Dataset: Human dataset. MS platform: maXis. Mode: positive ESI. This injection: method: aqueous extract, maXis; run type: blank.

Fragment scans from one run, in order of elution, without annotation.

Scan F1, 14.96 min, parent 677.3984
mass/charge Int.
677.3949 100
133.0728 24
675.4217 22
141.1481 16
117.0875 14
180.0882 13
233.1593 10
279.1750 10
272.1683 9
403.1992 9
243.1891 9
199.0728 8
387.1922 8
562.2917 7

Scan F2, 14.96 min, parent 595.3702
mass/charge Int.
595.3676 100
144.0594 21
133.0754 19
184.8674 16
177.0935 15
593.3269 15
347.1848 14
142.1547 14
146.0800 14
233.1510 13
146.0271 11
294.6778 11
311.1923 11
287.1719 11

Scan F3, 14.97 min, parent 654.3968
mass/charge Int.
654.3974 100
177.0949 21
213.1014 20
133.0740 17
144.0702 16
376.2807 13
651.4377 12
243.1519 12
102.0613 12
425.1920 11
403.2635 11
620.8554 11
191.1082 11
198.1514 11

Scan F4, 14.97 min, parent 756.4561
mass/charge Int.
756.4503 100
233.1492 14
175.1189 13
347.1885 12
177.0917 11
157.1047 10
386.2121 10
753.4417 9
417.2016 9
101.0567 9
284.7827 9
241.1167 8
302.2495 8
265.1638 8

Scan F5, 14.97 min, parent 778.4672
mass/charge Int.
778.4706 100
133.0721 28
776.1027 26
776.4342 23
286.1790 21
177.0953 19
233.1506 17
141.1479 16
117.0801 16
395.2685 15
606.8400 13
295.8391 12
205.1227 12
345.2099 12

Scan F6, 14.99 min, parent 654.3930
mass/charge Int.
654.3960 100
117.0792 41
133.0702 33
652.7051 25
327.1931 20
229.1952 19
177.0944 19
103.0757 18
141.1524 18
232.1122 18
308.1869 18
343.1684 17
199.1847 17
206.1237 16

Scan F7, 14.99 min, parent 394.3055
mass/charge Int.
394.3070 100
134.0828 12
322.2208 6
323.2245 6
188.9842 4
135.0840 4
184.9671 3
184.8698 3
50.9933 3
324.2861 3
231.9335 3
352.2177 3
158.9534 2
176.0509 2

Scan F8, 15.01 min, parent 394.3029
mass/charge Int.
394.3028 100
134.0810 21
322.2091 5
158.9729 5
323.2224 3
176.9672 3
170.9830 3
116.9557 3
213.0133 3
150.9931 3
164.9705 3
219.1416 3
106.0523 3
183.0993 3

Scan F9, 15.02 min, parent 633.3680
mass/charge Int.
633.3680 100
177.0913 20
621.3510 12
247.0228 11
133.0731 11
584.9939 11
630.3504 11
626.9746 10
186.1054 10
336.1770 10
215.1232 9
616.2752 9
617.3484 9
164.0756 9

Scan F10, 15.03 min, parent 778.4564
mass/charge Int.
778.4556 100
776.4202 36
177.0884 32
706.9037 22
141.1525 21
776.0967 21
272.1693 17
732.0896 15
233.1528 13
459.2891 13
199.1790 13
161.0967 13
774.4350 13
133.0665 12

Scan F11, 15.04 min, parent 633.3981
mass/charge Int.
633.4017 100
133.0766 25
317.1724 13
158.9507 10
283.2459 9
631.3778 9
621.3857 8
223.1430 8
178.9897 8
630.0592 7
563.6918 7
556.1990 7
177.1024 6
187.0921 6

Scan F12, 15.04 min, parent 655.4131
mass/charge Int.
655.4147 100
653.4296 27
652.5043 15
177.0989 12
287.6814 11
653.5107 9
141.1554 9
267.1635 8
133.0805 7
146.0879 7
261.1881 7
392.2856 7
116.0767 7
653.1496 7

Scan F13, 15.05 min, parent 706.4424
mass/charge Int.
706.4416 100
117.0838 14
243.1610 14
250.1725 13
703.4356 13
133.0802 13
704.4574 12
703.0905 12
702.7502 12
199.0831 11
313.1778 11
683.7355 11
663.4330 11
495.2377 10

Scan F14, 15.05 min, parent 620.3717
mass/charge Int.
539.9747 100
477.9597 47
557.9810 43
393.9463 28
475.9630 23
413.9517 22
455.9606 20
269.9182 17
540.9774 17
415.9478 17
351.9384 14
289.9261 12
353.9341 12
395.9486 11

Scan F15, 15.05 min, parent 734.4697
mass/charge Int.
734.4742 100
732.4348 64
732.0995 47
731.7898 22
177.1033 20
732.7723 19
184.8804 16
731.1217 16
175.1279 14
730.8054 14
103.0684 14
199.0849 13
272.1720 13
141.1523 12

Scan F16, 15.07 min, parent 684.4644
mass/charge Int.
684.4665 100
682.4785 32
682.7778 19
682.1212 16
133.0845 15
641.6935 9
375.2478 9
168.0863 8
249.1652 8
653.2967 8
213.0223 8
651.2305 8
145.1219 8
462.2853 8

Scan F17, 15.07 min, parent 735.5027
mass/charge Int.
735.5099 100
732.1520 20
732.8085 18
732.4596 15
199.2085 13
257.1859 12
733.1534 12
199.1010 11
345.1861 10
733.5227 10
171.1739 10
733.4971 9
375.2363 9
226.9481 9

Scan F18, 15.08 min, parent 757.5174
mass/charge Int.
757.5159 100
755.5203 26
737.4893 21
670.4639 13
249.1935 12
293.2189 12
133.0840 12
673.1121 12
580.7114 11
337.2514 11
525.3262 11
199.0912 11
272.7072 11
683.1387 11

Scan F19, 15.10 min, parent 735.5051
mass/charge Int.
735.5089 100
732.1418 18
733.5300 17
732.8135 14
732.4809 13
264.2033 12
141.1633 11
147.1003 11
177.1145 11
133.0846 9
431.2704 9
374.3727 9
731.8303 9
287.1561 9

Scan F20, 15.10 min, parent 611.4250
mass/charge Int.
611.4248 100
609.4099 18
608.5110 15
609.7452 14
159.1181 11
287.2527 10
213.1066 10
139.1464 10
401.2417 10
345.2316 10
158.9577 10
177.1135 10
340.1874 10
467.3708 10

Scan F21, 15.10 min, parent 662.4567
mass/charge Int.
662.4578 100
229.2138 19
659.5073 16
177.1149 14
659.4494 13
257.2397 10
460.0385 10
343.2053 10
395.2946 10
660.5658 10
257.1917 10
267.1744 9
272.7002 9
622.0309 9

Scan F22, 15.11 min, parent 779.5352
mass/charge Int.
779.5326 100
177.1096 13
242.1909 13
199.0953 12
117.0905 11
373.2299 10
417.2495 9
251.1903 9
272.1940 9
294.2120 8
375.2355 8
565.3206 8
317.1879 8
414.7723 7

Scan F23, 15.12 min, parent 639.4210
mass/charge Int.
639.4241 100
177.1118 42
621.4186 36
637.5464 35
257.2396 31
331.2085 31
141.1637 30
175.1360 30
124.0855 30
636.5544 26
311.3042 26
166.0934 25
319.1984 25
308.2249 24

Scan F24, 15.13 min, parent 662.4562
mass/charge Int.
662.4595 100
177.1100 14
147.1010 14
622.0252 13
659.5959 11
133.0854 11
273.2519 11
411.3141 9
337.7574 9
439.2014 9
305.1612 9
111.0835 9
141.1643 9
525.3402 9

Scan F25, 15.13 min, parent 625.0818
mass/charge Int.
622.0289 100
623.0305 32
540.0071 15
477.9881 10
393.9712 5
455.9913 5
541.0075 5
558.0159 5
475.9971 4
351.9589 4
413.9757 4
625.0841 4
331.9523 3
245.9341 3

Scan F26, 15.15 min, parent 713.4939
mass/charge Int.
713.4935 100
257.2433 10
711.5078 10
199.2051 9
141.1631 8
659.4316 8
177.1130 8
309.2097 8
711.8023 8
387.2398 7
175.1297 7
648.4874 7
258.2499 7
546.6351 6

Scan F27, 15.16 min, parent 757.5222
mass/charge Int.
757.5198 100
755.4517 18
199.2051 17
755.8450 16
736.1550 15
755.4998 15
158.9616 15
431.2636 13
151.1245 12
316.7170 12
570.2476 12
347.2184 11
157.1234 11
219.0890 11

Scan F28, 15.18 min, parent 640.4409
mass/charge Int.
640.4414 100
133.0838 18
489.2976 11
393.7828 10
199.0930 10
563.3572 10
624.7404 9
539.2844 9
584.7788 9
241.8907 9
130.9854 9
200.0976 8
161.1152 8
605.4084 8

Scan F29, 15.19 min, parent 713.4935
mass/charge Int.
713.4909 100
147.1001 11
191.1246 10
711.4603 10
158.9635 9
177.1114 9
276.1080 8
319.8839 8
305.8802 8
158.0970 8
286.2102 8
205.1368 7
261.8433 7
146.1013 7

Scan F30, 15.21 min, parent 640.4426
mass/charge Int.
640.4443 100
175.1332 14
309.2721 13
638.7778 13
177.1072 12
320.8729 10
385.1719 10
477.2724 10
397.8560 10
638.0964 10
146.0941 10
117.0899 10
243.8515 9
638.5364 9

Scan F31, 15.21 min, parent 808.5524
mass/charge Int.
808.5527 100
743.0162 22
133.0849 20
213.1017 19
806.6123 19
215.2048 15
226.2161 15
272.7065 15
806.5748 15
184.8880 14
133.1096 14
677.6562 14
390.2130 13
795.5280 13

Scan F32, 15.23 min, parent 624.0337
mass/charge Int.
622.0289 100
540.0055 12
477.9879 6
558.0165 5
624.0312 3
475.9931 3
455.9884 3
541.0064 3
393.9710 2
415.9712 2
413.9753 2

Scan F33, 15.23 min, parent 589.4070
mass/charge Int.
589.4092 100
158.9631 31
177.1143 22
373.2231 18
198.1145 18
563.3806 17
376.6834 16
417.2442 16
133.0867 16
144.0744 16
219.0918 16
489.8207 16
156.0513 16
519.7443 16

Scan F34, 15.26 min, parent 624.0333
mass/charge Int.
622.0286 100
540.0045 15
477.9888 6
455.9859 5
558.0156 4
393.9726 4
475.9922 3
415.9736 3
413.9749 3
331.9525 3

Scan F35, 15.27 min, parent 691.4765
mass/charge Int.
691.4757 100
188.1059 18
489.3369 17
533.3412 17
102.0692 16
317.1911 16
442.3055 16
146.0460 16
342.2212 16
111.1239 15
219.1683 15
235.1827 15
238.1336 15
232.8861 15

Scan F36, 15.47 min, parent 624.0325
mass/charge Int.
622.0293 100
540.0054 13
477.9890 6
558.0166 5
455.9861 4
393.9696 4
475.9914 4
415.9709 3
624.0315 3
541.0065 2
413.9757 2

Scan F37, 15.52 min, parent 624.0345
mass/charge Int.
622.0288 100
540.0049 14
558.0137 5
477.9884 5
393.9681 4
475.9919 3
455.9864 3
624.0313 3
331.9534 2
413.9761 2
415.9733 2
351.9602 2
541.0078 2

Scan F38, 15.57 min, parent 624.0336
mass/charge Int.
622.0287 100
540.0046 13
477.9878 5
558.0154 5
475.9923 4
393.9696 3
455.9856 3
624.0329 3
413.9737 3
331.9536 3
415.9710 2

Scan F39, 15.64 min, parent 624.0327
mass/charge Int.
622.0284 100
540.0043 13
477.9884 6
558.0140 4
393.9693 4
475.9921 3
455.9856 3
624.0329 2
413.9753 2
415.9716 2

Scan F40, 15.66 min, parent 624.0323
mass/charge Int.
622.0286 100
540.0044 15
477.9883 5
393.9687 4
558.0169 4
455.9851 3
475.9927 3
541.0073 3
413.9753 3
624.0289 2
415.9696 2
331.9522 2
351.9590 2

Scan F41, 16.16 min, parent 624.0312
mass/charge Int.
622.0284 100
540.0040 12
477.9872 5
558.0151 4
475.9908 4
393.9683 3
455.9852 3
331.9522 2
415.9716 2
624.0309 2

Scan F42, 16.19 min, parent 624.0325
mass/charge Int.
622.0281 100
540.0038 12
477.9877 4
558.0132 4
475.9919 3
393.9698 3
624.0302 3
331.9524 2
455.9850 2

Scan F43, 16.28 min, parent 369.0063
mass/charge Int.
297.9905 100
229.9178 73
243.9347 55
247.9324 53
309.9517 44
288.9813 43
251.9504 41
210.9881 40
363.8010 40
355.9514 39
188.9777 38
259.8969 37
286.9847 37
73.9779 36

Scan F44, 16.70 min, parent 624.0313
mass/charge Int.
622.0288 100
540.0047 14
477.9872 6
558.0141 4
475.9916 4
393.9684 4
455.9853 3
331.9533 3
624.0330 2
413.9742 2
415.9711 2

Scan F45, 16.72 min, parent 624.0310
mass/charge Int.
622.0284 100
540.0045 11
477.9885 4
558.0149 3
393.9690 3
475.9915 3
455.9847 2

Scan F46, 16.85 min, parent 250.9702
mass/charge Int.
115.9584 100
133.9697 27
185.9224 15
216.9107 12
113.9648 11
207.9158 10
141.0045 9
220.9045 9
204.7720 9
192.9304 8
111.9667 8
176.8918 8
198.9263 8
188.9696 8

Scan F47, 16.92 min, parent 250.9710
mass/charge Int.
115.9601 100
133.9719 42
140.9360 13
211.9277 12
166.9239 10
207.9187 10
151.9831 10
217.8662 10
108.9572 10
98.9859 10
141.9715 10
188.9751 10
205.0139 10
166.1006 9

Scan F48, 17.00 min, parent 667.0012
mass/charge Int.
622.0260 100
623.0284 14
540.0032 13
477.9787 4
495.7768 3
473.7596 3
552.8837 3
558.0081 3
478.0208 3
416.9696 3
393.9802 3
618.3707 3
269.9359 2
292.9271 2

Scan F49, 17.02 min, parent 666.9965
mass/charge Int.
622.0283 100
623.0280 33
540.0056 16
477.9964 11
393.9689 5
395.3020 5
360.1366 4
413.9743 4
519.9998 4
331.9493 4
624.0286 4
455.9811 4
349.9622 4
374.0216 3

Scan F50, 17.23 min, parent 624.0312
mass/charge Int.
622.0287 100
540.0045 11
477.9880 5
558.0147 4
455.9857 3
475.9917 3
393.9686 3
413.9751 2
624.0309 2

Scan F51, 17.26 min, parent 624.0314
mass/charge Int.
622.0289 100
540.0047 13
558.0148 5
477.9880 5
393.9682 4
475.9924 4
624.0311 3
455.9852 3
413.9755 2
415.9708 2

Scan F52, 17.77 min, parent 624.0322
mass/charge Int.
622.0289 100
540.0052 13
477.9881 6
558.0153 4
475.9925 3
455.9846 3
393.9685 3
415.9709 3
624.0327 2

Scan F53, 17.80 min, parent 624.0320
mass/charge Int.
622.0290 100
540.0051 12
477.9886 6
558.0155 4
455.9850 3
475.9922 3
393.9693 3
415.9715 2
541.0082 2

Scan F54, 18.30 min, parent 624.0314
mass/charge Int.
622.0283 100
540.0050 13
477.9874 5
558.0153 5
475.9934 4
393.9690 3
624.0317 3
455.9857 3
413.9767 3

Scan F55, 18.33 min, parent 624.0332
mass/charge Int.
622.0285 100
540.0046 13
477.9891 6
558.0167 4
475.9921 4
393.9694 3
455.9859 3
415.9702 3
413.9759 2
624.0317 2
331.9533 2

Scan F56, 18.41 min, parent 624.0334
mass/charge Int.
622.0287 100
540.0054 16
558.0146 5
477.9882 5
393.9695 4
455.9860 3
475.9917 3
413.9747 3
331.9527 3
541.0091 2
624.0361 2
415.9717 2

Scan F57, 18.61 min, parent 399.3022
mass/charge Int.
399.3008 100
115.9620 65
117.9565 32
126.9553 28
131.9733 26
116.9710 21
118.9796 18
331.9626 18
159.9682 18
371.9602 16
247.9334 16
186.9758 16
186.9964 16
121.9697 16

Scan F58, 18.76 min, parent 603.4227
mass/charge Int.
603.4256 100
601.4625 37
178.9953 36
194.9889 30
180.9764 14
249.0680 13
267.0823 11
265.0876 11
198.9876 11
213.0031 11
281.0952 10
601.5335 9
144.0705 8
297.0841 8

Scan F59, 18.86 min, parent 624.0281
mass/charge Int.
622.0242 100
540.0007 13
477.9845 5
558.0115 4
475.9879 4
455.9828 3
624.0300 3
393.9667 3
413.9711 3
415.9694 3
289.9395 2

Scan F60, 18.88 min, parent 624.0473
mass/charge Int.
622.0425 100
540.0165 14
477.9997 6
558.0281 5
476.0015 4
455.9951 3
413.9862 3
393.9789 3
624.0465 3

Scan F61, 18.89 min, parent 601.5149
mass/charge Int.
179.0108 100
195.0043 99
601.5104 78
180.9867 61
211.0024 59
164.9929 47
197.0175 43
213.0163 35
229.0120 33
133.0941 31
230.0060 27
198.9982 26
212.0014 25
214.9999 25

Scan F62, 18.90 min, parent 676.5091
mass/charge Int.
676.5072 100
141.1683 23
133.0906 22
674.8232 20
145.0966 19
229.2305 19
475.3062 19
177.1175 18
178.1202 17
547.3649 17
674.4665 16
213.1881 16
233.1476 15
329.2687 15

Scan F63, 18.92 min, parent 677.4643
mass/charge Int.
677.4613 100
675.4797 31
177.1097 14
675.1191 14
652.7737 13
144.0757 13
235.1682 11
205.1411 10
243.2405 10
175.1375 10
673.7964 10
592.1080 10
174.0747 10
219.1585 10

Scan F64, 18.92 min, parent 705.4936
mass/charge Int.
705.4958 100
703.1301 28
703.4726 24
569.4283 19
495.2608 17
133.0853 16
703.5335 15
254.1424 15
177.1131 14
359.2288 14
345.2346 13
702.4633 13
663.4525 13
475.2806 13

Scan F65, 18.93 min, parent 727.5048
mass/charge Int.
727.5052 100
133.0861 27
199.0908 19
685.4296 12
337.2458 12
117.0907 11
161.1166 11
431.2549 10
257.1873 10
205.1596 10
235.1645 9
255.1511 9
429.1664 9
429.2432 9

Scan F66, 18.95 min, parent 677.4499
mass/charge Int.
677.4531 100
675.4715 39
146.0939 17
133.0848 17
177.1063 15
199.2045 15
621.3926 15
387.2393 15
345.2144 13
250.1864 12
150.0999 12
203.1341 11
294.2001 11
315.2631 11

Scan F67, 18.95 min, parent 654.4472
mass/charge Int.
654.4507 100
133.0844 22
191.1254 15
189.0052 13
331.2058 12
630.3994 11
652.7592 11
445.2688 11
330.1900 10
621.4043 10
547.3746 10
101.0999 9
129.0748 9
117.0890 9

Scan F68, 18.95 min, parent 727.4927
mass/charge Int.
727.4941 100
243.1698 15
685.4214 14
133.0878 13
686.4308 12
175.1272 12
177.1115 11
317.1898 11
373.2192 9
117.0886 9
724.5490 9
725.5101 8
279.2037 8
397.2668 8

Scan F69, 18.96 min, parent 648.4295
mass/charge Int.
648.4332 100
646.4585 96
645.4888 69
191.1191 38
141.1617 38
102.0676 29
117.0858 29
177.1095 27
431.2534 23
199.0941 22
268.1617 21
184.8851 21
192.0095 21
409.7726 21

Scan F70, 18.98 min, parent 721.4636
mass/charge Int.
721.4583 100
133.0788 21
141.1564 19
719.4876 18
286.2050 14
102.0666 13
329.1830 12
191.1184 11
175.1246 10
265.1851 9
157.1006 9
200.2061 9
272.1789 9
458.2335 9

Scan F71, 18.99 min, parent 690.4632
mass/charge Int.
690.4637 100
687.4298 56
141.1615 48
133.0807 44
177.1054 39
144.0732 39
688.0959 30
215.1859 28
317.1766 27
339.1681 27
475.2644 25
535.2943 25
347.1769 23
233.1602 22

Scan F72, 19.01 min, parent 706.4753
mass/charge Int.
706.4740 100
704.5042 22
704.5121 22
703.5239 20
551.3190 16
210.1118 14
144.0774 14
495.2552 13
133.0824 11
684.0992 10
607.3856 10
359.1974 9
373.2103 8
682.4521 8

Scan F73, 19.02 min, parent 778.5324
mass/charge Int.
778.5315 100
776.4948 19
133.1009 13
776.1592 12
776.1226 11
287.2563 11
177.1102 10
221.1591 10
243.2278 10
776.8203 9
111.1172 9
199.2026 8
219.1517 8
86.0911 8

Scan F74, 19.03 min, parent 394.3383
mass/charge Int.
394.3372 100
134.0930 17
323.2509 6
174.9884 4
322.2481 4
189.0182 3
181.0476 3
142.9989 2
135.0970 2
336.2542 2
366.7160 2
116.9732 2
186.9904 2
175.9909 2

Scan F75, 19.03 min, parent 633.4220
mass/charge Int.
633.4213 100
563.3524 11
177.1090 10
205.1327 9
158.9644 9
237.1636 9
149.0977 8
133.0827 8
513.2379 8
206.0732 8
320.8808 8
330.2309 8
199.0874 7
596.7048 7

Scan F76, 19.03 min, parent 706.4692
mass/charge Int.
706.4755 100
141.1602 14
495.2576 12
703.1133 12
177.1075 11
191.1219 10
551.3077 10
284.8014 10
704.5143 9
351.1934 9
703.5228 9
175.1236 8
265.1776 8
250.1838 7

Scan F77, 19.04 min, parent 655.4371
mass/charge Int.
655.4352 100
653.4516 54
373.2150 20
221.1564 19
177.1072 18
652.4462 18
308.2166 17
653.8074 16
653.0634 16
653.5314 15
165.1000 14
431.2524 13
190.8948 13
375.2268 12

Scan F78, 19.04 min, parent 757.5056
mass/charge Int.
757.5027 100
141.1605 20
279.1960 15
352.2446 15
755.5196 15
151.0842 14
117.0888 12
133.0818 12
191.1191 12
375.2353 11
114.1341 11
182.0654 11
732.1412 11
691.4905 11

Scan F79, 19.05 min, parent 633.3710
mass/charge Int.
633.3745 100
133.0739 23
141.1502 12
177.0938 12
401.2375 12
117.0786 9
433.2461 9
124.0687 8
184.8672 8
201.1646 8
575.9869 8
615.7387 7
202.9191 7
242.1575 7

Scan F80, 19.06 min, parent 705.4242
mass/charge Int.
705.4252 100
702.7198 22
703.0563 16
703.7175 12
663.3778 11
177.0916 10
199.1812 10
701.7385 10
703.3915 9
166.0743 9
589.3405 9
226.9388 8
265.1632 8
102.0571 8

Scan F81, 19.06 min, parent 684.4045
mass/charge Int.
684.4036 100
682.0551 19
682.4164 17
199.0737 14
345.2018 14
357.1057 12
399.2294 10
387.1990 10
161.0992 9
681.4355 9
205.1253 9
244.2157 9
215.1020 9
293.0451 8

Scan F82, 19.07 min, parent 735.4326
mass/charge Int.
735.4315 100
732.4113 19
732.7377 18
733.0812 12
191.1105 12
133.0730 10
733.4532 9
683.3760 8
185.0401 8
215.1786 8
431.2210 8
282.8158 7
345.2018 7
221.1374 7

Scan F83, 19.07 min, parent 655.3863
mass/charge Int.
655.3843 100
653.4023 68
652.7181 22
367.1136 21
323.2812 20
642.8878 20
653.7043 20
199.1876 20
271.1303 19
653.4495 18
613.8363 17
184.8676 17
298.1472 17
144.0597 16

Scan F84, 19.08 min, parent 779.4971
mass/charge Int.
779.4988 100
141.1576 27
249.1639 18
777.5054 17
177.1023 15
713.4714 14
144.0661 13
732.1174 13
373.1976 11
732.4435 11
635.8936 10
733.5007 10
511.3654 10
682.4185 10

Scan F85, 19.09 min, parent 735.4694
mass/charge Int.
735.4695 100
732.4475 29
732.1143 23
732.7733 23
177.0986 20
115.0714 19
688.7368 17
732.4995 14
733.0912 14
731.5084 13
161.1133 13
271.1397 12
155.0918 12
733.5527 12

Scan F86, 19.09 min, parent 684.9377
mass/charge Int.
684.9387 100
682.7609 25
117.0840 21
682.9586 20
133.0752 14
177.1045 14
682.0941 12
191.1202 12
680.4367 11
683.0972 11
682.4384 11
141.1579 11
115.8489 10
648.6484 10

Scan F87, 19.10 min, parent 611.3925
mass/charge Int.
611.3929 100
117.0888 15
141.1543 14
133.0794 12
609.7189 12
609.5979 12
501.3508 11
608.4844 11
242.8817 10
283.2490 10
267.1451 10
607.8541 10
294.6990 10
123.8360 9

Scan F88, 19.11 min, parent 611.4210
mass/charge Int.
611.4240 100
158.9628 16
609.4104 14
133.0859 11
608.7588 11
146.0961 8
467.8265 8
205.1530 8
608.5262 8
394.2527 7
347.7857 7
135.0525 7
324.8056 7
410.2727 7

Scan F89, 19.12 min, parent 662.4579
mass/charge Int.
662.4572 100
133.0865 23
659.4975 21
659.4357 15
184.8925 13
257.2452 13
283.1784 11
495.2625 11
356.1352 10
146.0943 10
588.2888 10
102.0667 10
157.1061 10
329.2270 10

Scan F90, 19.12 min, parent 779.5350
mass/charge Int.
779.5309 100
199.0948 33
317.1978 20
133.0883 19
157.1609 17
459.2970 16
777.5562 16
141.1624 16
175.1308 14
415.2670 14
489.2980 14
736.5009 14
719.4140 13
394.3513 13

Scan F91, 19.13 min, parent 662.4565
mass/charge Int.
662.4549 100
659.1047 16
660.5151 16
205.1427 12
659.4973 10
660.4736 10
218.0429 9
133.0828 9
551.3320 9
640.4089 9
564.3110 9
427.1540 8
146.0990 8
371.2369 8
